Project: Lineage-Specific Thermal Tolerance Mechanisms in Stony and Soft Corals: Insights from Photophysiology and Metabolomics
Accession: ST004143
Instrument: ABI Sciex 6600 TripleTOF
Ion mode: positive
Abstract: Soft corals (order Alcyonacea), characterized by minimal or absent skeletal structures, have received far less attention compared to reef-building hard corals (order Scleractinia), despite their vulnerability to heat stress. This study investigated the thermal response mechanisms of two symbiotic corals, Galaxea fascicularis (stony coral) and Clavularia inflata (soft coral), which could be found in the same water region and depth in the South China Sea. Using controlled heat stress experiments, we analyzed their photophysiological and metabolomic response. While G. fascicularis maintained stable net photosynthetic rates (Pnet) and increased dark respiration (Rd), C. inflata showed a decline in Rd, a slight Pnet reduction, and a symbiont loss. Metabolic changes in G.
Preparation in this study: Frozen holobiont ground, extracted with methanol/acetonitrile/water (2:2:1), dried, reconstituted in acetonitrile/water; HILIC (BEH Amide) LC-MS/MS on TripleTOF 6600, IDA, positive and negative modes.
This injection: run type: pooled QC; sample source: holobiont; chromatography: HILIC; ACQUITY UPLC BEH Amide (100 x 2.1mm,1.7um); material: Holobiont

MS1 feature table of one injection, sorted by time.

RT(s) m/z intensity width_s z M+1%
115 494.177 1.5e6 13 - -
115 718.242 1.4e6 21 - -
115 819.290 1.3e6 20 - -
115 805.275 1.1e6 15 - -
115 774.587 7.0e6 14 - -
115 604.566 6.8e6 8 1 48
115 321.242 4.4e6 5 - -
115 612.445 4.0e6 7 1 39
115 88.625 3.8e6 5 - -
115 587.228 2.8e6 17 3 80
115 160.097 2.0e6 22 - -
115 180.113 1.8e6 26 - -
115 512.187 1.5e6 13 - -
115 86.060 1.4e6 32 - -
115 303.119 1.4e6 5 - -
115 479.300 1.4e6 9 - -
115 618.582 1.3e6 6 - -
115 275.277 1.3e6 7 - -
116 772.572 8.4e6 15 1 53
116 339.253 5.3e6 4 - -
116 994.698 5.1e6 11 - -
116 586.556 4.0e6 8 1 56
116 222.057 3.2e6 9 - -
116 614.403 2.7e6 9 - -
116 786.589 2.6e6 17 - -
116 277.103 2.0e6 5 - -
116 476.307 1.9e6 11 - -
116 590.463 1.9e6 7 - -
116 590.551 1.8e6 7 - -
116 177.088 1.6e6 42 - -
117 96.044 8.8e6 7 - -
117 177.066 7.1e6 18 - -
117 780.590 4.9e6 30 - -
117 752.603 4.5e6 9 1 57
117 965.663 3.2e6 11 - -
117 85.089 2.7e6 7 - -
117 564.159 1.9e6 14 - -
117 796.520 1.6e6 6 - -
117 204.124 1.5e6 9 - -
117 125.090 1.4e6 5 - -
